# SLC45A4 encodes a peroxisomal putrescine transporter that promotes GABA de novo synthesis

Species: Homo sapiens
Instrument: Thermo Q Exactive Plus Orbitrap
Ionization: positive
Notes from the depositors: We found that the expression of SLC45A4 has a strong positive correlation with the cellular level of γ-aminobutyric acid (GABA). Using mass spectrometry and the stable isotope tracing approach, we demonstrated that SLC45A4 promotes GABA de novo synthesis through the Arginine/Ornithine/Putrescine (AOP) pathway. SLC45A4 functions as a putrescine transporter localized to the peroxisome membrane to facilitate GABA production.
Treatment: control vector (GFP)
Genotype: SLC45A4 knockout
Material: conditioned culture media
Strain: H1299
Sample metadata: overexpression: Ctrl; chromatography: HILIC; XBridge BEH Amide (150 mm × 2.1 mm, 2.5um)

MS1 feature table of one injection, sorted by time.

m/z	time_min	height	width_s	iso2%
140.068	4.93	5.6e4	15	-
163.983	4.94	4.4e4	30	-
482.406	4.95	4.6e4	49	-
324.275	4.95	4.4e4	41	-
264.061	4.95	9.6e4	43	-
540.890	4.96	2.0e5	3	-
591.938	4.96	1.8e5	2	-
550.913	4.96	9.3e4	2	-
533.885	4.96	6.4e4	2	-
574.912	4.96	1.6e5	2	-
557.917	4.96	1.2e5	6	-
600.923	4.96	6.4e4	3	-
611.945	4.96	5.2e4	1	-
567.941	4.96	4.6e4	4	-
573.912	4.96	4.4e4	2	-
577.913	4.96	4.3e4	3	-
595.935	4.97	1.3e5	2	-
564.890	4.97	6.7e4	5	-
270.074	4.99	5.1e4	41	-
488.395	5.01	4.3e4	23	-
247.034	5.01	9.4e4	41	-
267.172	5.02	4.3e4	30	-
591.938	5.05	1.7e5	2	26
595.936	5.05	1.5e5	3	-
574.912	5.05	1.5e5	2	-
612.942	5.05	9.2e4	4	-
619.882	5.05	8.8e4	4	-
539.883	5.05	6.7e4	4	-
583.896	5.05	6.1e4	4	-
610.932	5.05	5.5e4	1	-
595.913	5.05	5.5e4	10	-
533.885	5.05	5.5e4	2	-
363.228	5.05	5.3e4	38	-
567.942	5.05	4.9e4	2	-
573.912	5.05	4.9e4	2	-
512.896	5.05	4.3e4	2	-
588.959	5.06	1.2e5	4	-
478.860	5.06	4.7e4	5	-
495.869	5.06	4.5e4	5	-
668.823	5.06	4.4e4	3	-
496.304	5.06	4.4e4	8	-
368.265	5.06	4.3e4	4	-
243.083	5.08	5.1e4	51	-
199.073	5.08	4.7e4	31	-
249.050	5.08	1.6e5	49	-
265.177	5.09	1.3e5	11	-
232.023	5.10	7.1e4	37	-
242.023	5.12	4.4e4	18	-
291.253	5.13	4.3e4	28	-
574.912	5.15	1.4e5	2	-
595.936	5.15	1.3e5	3	-
591.938	5.15	1.3e5	2	-
256.014	5.15	8.5e4	17	-
580.910	5.15	6.0e4	3	-
610.931	5.15	5.9e4	1	-
567.942	5.15	5.5e4	3	-
600.923	5.15	5.0e4	2	-
533.886	5.15	4.9e4	1	-
478.860	5.15	4.9e4	2	-
264.253	5.15	4.6e4	24	-
201.997	5.15	4.4e4	19	-
583.896	5.15	4.4e4	3	-
573.912	5.15	4.3e4	2	-
512.896	5.15	4.2e4	1	-
536.886	5.15	4.2e4	4	-
577.913	5.15	4.2e4	3	-
227.992	5.15	1.3e5	6	-
402.117	5.15	7.1e4	35	-
259.105	5.15	6.7e4	47	-
225.196	5.15	4.6e4	32	-
187.058	5.16	2.4e5	5	-
182.102	5.16	6.5e4	6	-
129.019	5.16	4.6e4	27	-
322.186	5.16	4.4e4	18	-
229.987	5.17	4.8e4	5	-
268.212	5.18	4.9e4	60	-
403.101	5.18	4.8e4	25	-
304.285	5.18	5.9e4	30	-
327.142	5.19	5.0e4	10	-
166.098	5.20	7.2e4	92	-
182.978	5.20	2.3e5	100	-
158.191	5.20	4.4e4	12	-
101.071	5.21	1.5e5	56	-
230.248	5.21	7.1e4	19	-
228.196	5.21	6.1e4	52	-
369.224	5.21	5.8e4	51	-
233.005	5.21	5.1e4	32	-
724.470	5.21	5.1e4	7	-
371.252	5.21	5.0e4	7	-
326.217	5.21	4.7e4	34	-
210.185	5.21	4.2e4	4	-
415.278	5.22	9.5e4	8	-
636.417	5.22	8.0e4	8	-
481.317	5.22	6.7e4	7	-
237.169	5.22	4.3e4	15	-
226.034	5.23	9.8e4	40	-
437.291	5.23	9.7e4	8	-
592.391	5.23	9.1e4	9	-
138.055	5.23	8.7e4	23	-
393.265	5.23	8.4e4	7	-
351.213	5.24	1.0e5	12	-
459.304	5.24	1.0e5	6	-
460.312	5.24	9.9e4	10	-
169.170	5.24	9.7e4	6	-
504.338	5.24	9.6e4	10	-
548.365	5.24	9.1e4	14	-
170.137	5.24	8.9e4	9	-
395.239	5.24	7.6e4	7	-
416.286	5.24	7.5e4	13	-
680.443	5.24	6.6e4	9	-
267.180	5.24	5.6e4	14	-
227.187	5.24	5.2e4	14	-
525.344	5.24	4.7e4	2	-
355.233	5.24	4.3e4	6	-
368.255	5.24	4.2e4	5	-
297.218	5.25	1.1e5	8	-
174.149	5.25	6.3e4	10	-
241.116	5.25	5.2e4	27	-
263.160	5.25	2.3e5	14	-
194.998	5.25	9.7e4	31	-
328.212	5.25	6.5e4	10	-
226.165	5.25	4.8e4	35	-
198.149	5.25	4.8e4	34	-
179.128	5.25	4.3e4	10	-
178.986	5.26	1.1e5	31	-
289.162	5.26	5.0e4	28	-
211.181	5.26	4.2e4	6	-
591.938	5.26	7.2e4	5	-
192.123	5.26	5.4e4	30	-
183.085	5.27	2.4e5	14	-
564.360	5.27	9.5e4	8	-
214.984	5.27	7.9e4	9	-
574.912	5.27	6.1e4	4	-
516.302	5.27	5.3e4	6	-
138.030	5.27	5.0e4	96	-
285.142	5.27	4.7e4	10	-
209.013	5.28	5.6e4	29	-
186.953	5.28	5.1e4	28	-
136.076	5.28	2.3e5	15	-
476.307	5.28	1.6e5	10	-
520.333	5.28	1.3e5	8	-
200.968	5.28	7.1e4	29	-
169.002	5.28	6.3e4	33	-
207.018	5.29	1.2e5	31	-
606.872	5.29	9.8e4	10	-
540.832	5.29	7.9e4	10	-
208.935	5.29	7.8e4	27	-
123.044	5.29	7.4e4	15	-
608.386	5.29	6.5e4	7	-
344.207	5.29	5.3e4	11	-
165.055	5.29	2.3e5	14	-
185.165	5.29	9.5e4	13	-
282.119	5.29	6.0e4	9	-
604.354	5.29	4.3e4	5	-
432.281	5.30	2.4e5	12	-
430.265	5.30	6.0e4	32	-
738.448	5.30	5.2e4	9	-
648.381	5.30	4.5e4	5	-
716.937	5.30	4.5e4	8	-
650.396	5.31	1.6e5	9	-
672.409	5.31	1.2e5	9	-
301.205	5.31	9.7e4	29	-
628.885	5.31	9.7e4	9	-
322.213	5.31	8.4e4	16	-
163.100	5.31	7.1e4	13	-
323.197	5.31	5.8e4	29	-
218.108	5.31	5.5e4	25	-
209.139	5.31	4.9e4	35	-
205.033	5.31	4.2e4	9	-
261.131	5.31	1.3e5	26	-
584.859	5.31	1.1e5	9	-
694.924	5.31	6.6e4	9	-
305.158	5.31	6.1e4	31	-
607.373	5.31	4.9e4	7	-
327.201	5.31	4.3e4	3	-
177.038	5.32	6.0e4	29	-
91.055	5.32	4.5e4	12	-
606.370	5.33	1.9e5	10	-
628.383	5.33	1.5e5	10	-
694.422	5.33	1.1e5	9	-
474.291	5.33	1.0e5	16	-
345.231	5.33	8.2e4	17	-
584.357	5.33	1.9e5	9	-
562.344	5.33	1.8e5	11	-
518.318	5.33	1.4e5	14	-
107.967	5.33	1.1e5	67	-
540.331	5.34	1.5e5	10	-
496.304	5.34	1.1e5	9	-
232.047	5.34	7.1e4	65	-
253.045	5.35	8.1e4	86	-
183.161	5.35	4.9e4	22	-
716.435	5.35	6.9e4	9	-
148.039	5.35	5.6e4	15	-
174.113	5.37	7.0e4	16	-
253.175	5.37	5.9e4	39	-
452.278	5.38	6.6e4	12	-
174.082	5.38	4.6e4	21	-
200.034	5.39	1.7e5	25	-
241.973	5.39	6.0e4	26	-
76.076	5.40	4.5e4	23	-
206.028	5.40	5.3e4	23	-
128.954	5.41	1.0e5	25	-
199.999	5.41	6.2e4	51	-
146.019	5.42	4.8e4	26	-
553.913	5.42	5.5e4	5	-
159.113	5.42	4.9e4	17	-
177.112	5.42	4.7e4	28	-
178.123	5.43	1.8e5	62	-
225.072	5.43	1.6e5	46	-
216.028	5.43	9.5e4	50	-
183.010	5.43	5.4e4	31	-
206.078	5.43	1.4e5	48	-
204.994	5.43	1.1e5	52	-
186.996	5.43	5.5e4	22	-
184.057	5.44	7.2e4	23	-
576.911	5.44	4.6e4	5	-
591.938	5.45	1.3e5	3	-
166.052	5.45	1.2e5	48	-
262.982	5.45	9.8e4	23	-
242.023	5.45	7.4e4	30	-
319.137	5.45	4.9e4	25	-
570.940	5.45	4.9e4	5	-
160.097	5.45	4.7e4	21	-
218.023	5.45	4.6e4	8	-
280.954	5.46	1.2e5	24	-
159.970	5.46	1.1e5	51	-
256.024	5.46	6.3e4	23	-
574.912	5.46	6.1e4	4	-
550.912	5.46	5.6e4	4	-
94.066	5.46	4.3e4	15	-
309.217	5.46	7.0e4	23	-
318.264	5.46	5.1e4	45	-
120.091	5.46	4.3e4	15	-
141.983	5.47	1.3e5	51	-
158.013	5.47	7.8e4	47	-
146.980	5.47	6.7e4	105	-
187.058	5.47	6.6e4	12	-
218.034	5.47	6.5e4	46	-
139.018	5.47	5.5e4	46	-
275.110	5.48	1.1e5	29	-
183.062	5.48	6.9e4	49	-
203.996	5.48	6.6e4	53	-
178.994	5.48	5.9e4	30	-
119.086	5.48	4.3e4	10	-
126.066	5.49	4.3e4	18	-
229.987	5.50	4.7e4	8	-
250.995	5.51	5.4e4	9	-
127.123	5.51	6.9e4	40	-
460.276	5.51	4.5e4	25	-
227.991	5.52	1.1e5	14	-
161.081	5.52	4.3e4	36	-
133.983	5.53	1.9e5	12	-
126.022	5.53	1.2e5	10	-
210.019	5.53	5.8e4	10	-
202.144	5.53	4.5e4	23	-
429.275	5.53	4.4e4	8	-
223.058	5.54	5.9e4	32	-
204.123	5.55	8.6e4	10	-
574.912	5.55	7.5e4	3	-
550.912	5.55	5.5e4	2	-
591.938	5.55	1.1e5	4	-
279.920	5.56	4.4e4	20	-
253.128	5.57	5.8e4	31	-
245.100	5.57	9.0e4	51	-
250.058	5.57	4.8e4	58	-
90.092	5.58	9.9e4	57	-
185.021	5.58	9.8e4	49	-
203.934	5.58	9.3e4	26	-
124.024	5.60	5.0e4	43	-
235.118	5.61	4.6e4	28	-
146.081	5.62	4.7e4	34	-
574.912	5.63	8.2e4	3	-
592.940	5.63	6.3e4	2	-
619.882	5.63	4.7e4	6	-
201.073	5.64	8.4e4	67	-
163.109	5.64	6.5e4	6	-
591.938	5.65	1.5e5	9	-
269.045	5.65	8.1e4	7	-
550.912	5.65	5.8e4	15	-
121.040	5.65	4.7e4	30	-
446.260	5.65	4.2e4	27	-
174.014	5.66	7.6e4	6	-
233.100	5.66	5.1e4	9	-
393.265	5.66	4.5e4	5	-
188.128	5.66	4.2e4	46	-
579.908	5.66	4.2e4	11	-
184.046	5.67	1.1e5	47	-
298.186	5.67	7.4e4	30	-
155.076	5.68	4.7e4	7	-
113.108	5.69	1.2e5	53	-
198.952	5.69	7.4e4	5	-
437.291	5.69	4.6e4	3	-
342.239	5.69	4.2e4	35	-
284.990	5.69	4.2e4	1	-
335.106	5.69	2.2e5	10	-
178.881	5.69	1.9e5	11	-
197.968	5.69	1.1e5	5	-
121.088	5.69	9.5e4	9	-
189.988	5.70	8.8e4	6	-
117.068	5.70	5.1e4	4	-
144.928	5.71	1.3e5	11	-
177.143	5.71	1.1e5	26	-
149.957	5.71	1.0e5	11	-
121.102	5.71	7.4e4	11	-
278.956	5.72	7.9e4	11	-
227.944	5.72	5.0e4	4	-
222.149	5.72	4.2e4	65	-
144.048	5.73	1.8e5	9	-
122.946	5.73	4.3e4	6	-
614.939	5.73	1.6e5	16	-
205.962	5.74	1.5e5	5	-
202.969	5.74	8.6e4	10	-
293.100	5.74	5.5e4	11	-
214.926	5.74	1.2e5	10	-
243.918	5.74	6.6e4	4	-
266.109	5.74	5.0e4	7	-
123.100	5.74	4.3e4	19	-
114.893	5.74	4.2e4	4	-
122.965	5.75	6.0e4	8	-
285.953	5.75	5.8e4	9	-
294.930	5.76	2.0e5	7	-
196.953	5.76	2.0e5	9	-
261.074	5.76	1.8e5	10	-
122.925	5.76	1.7e5	5	-
191.983	5.76	1.4e5	5	-
255.063	5.76	9.3e4	10	-
224.908	5.76	5.0e4	10	-
275.089	5.76	4.9e4	6	-
140.936	5.76	4.6e4	4	-
354.082	5.76	4.5e4	4	-
209.261	5.76	1.8e5	27	-
291.084	5.76	1.7e5	11	-
365.157	5.76	1.7e5	10	-
236.915	5.76	1.3e5	5	-
296.928	5.76	1.2e5	7	-
277.084	5.76	1.1e5	7	-
150.179	5.76	8.3e4	26	-
220.942	5.76	6.7e4	6	-
379.137	5.76	6.7e4	10	-
347.183	5.76	4.7e4	6	-
276.832	5.76	4.3e4	3	-
76.076	5.76	4.2e4	6	-
96.928	5.77	2.3e5	7	-
112.896	5.77	1.4e5	9	-
139.915	5.77	1.4e5	10	-
289.141	5.77	1.3e5	9	-
162.900	5.77	1.1e5	7	-
409.184	5.77	9.6e4	10	-
401.175	5.77	9.5e4	11	-
314.898	5.77	7.8e4	6	-
349.126	5.77	6.4e4	10	-
319.116	5.77	5.6e4	11	-
203.886	5.77	5.3e4	5	-
207.237	5.77	5.3e4	11	-
262.937	5.77	4.4e4	6	-
217.047	5.77	1.5e5	9	-
240.882	5.77	1.3e5	7	-
301.116	5.77	6.8e4	10	-
255.952	5.77	6.2e4	8	-
208.255	5.77	4.6e4	18	-
78.956	5.78	2.3e5	10	-
315.084	5.78	1.9e5	10	-
312.902	5.78	1.6e5	7	-
202.926	5.78	1.3e5	7	-
216.837	5.78	1.0e5	9	-
81.989	5.78	7.1e4	9	-
409.272	5.78	6.5e4	9	-
204.227	5.78	2.2e5	20	-
177.135	5.78	2.1e5	11	-
635.856	5.78	1.6e5	9	-
305.100	5.78	9.8e4	10	-
257.090	5.78	9.6e4	10	-
235.077	5.78	8.3e4	9	-
593.846	5.78	6.4e4	9	-
195.855	5.78	5.2e4	8	-
298.814	5.78	4.4e4	3	-
278.838	5.78	4.4e4	6	-
353.079	5.79	2.0e5	10	-
232.811	5.79	1.6e5	7	-
147.169	5.79	9.9e4	26	-
138.920	5.79	9.8e4	7	-
196.853	5.79	7.8e4	9	-
216.868	5.79	6.6e4	6	-
191.051	5.79	5.9e4	8	-
303.121	5.79	4.4e4	6	-
198.018	5.79	4.4e4	9	-
249.074	5.80	1.3e5	14	-
453.210	5.80	6.7e4	10	-
258.074	5.80	6.2e4	11	-
316.995	5.80	5.2e4	6	-
393.152	5.80	5.1e4	7	-
300.964	5.80	4.4e4	7	-
75.101	5.81	4.7e4	31	-
192.028	5.81	4.6e4	7	-
213.942	5.82	1.9e5	11	-
193.996	5.82	6.5e4	10	-
205.048	5.82	5.6e4	8	-
268.035	5.82	4.4e4	5	-
178.001	5.82	4.3e4	5	-
244.035	5.83	5.5e4	8	-
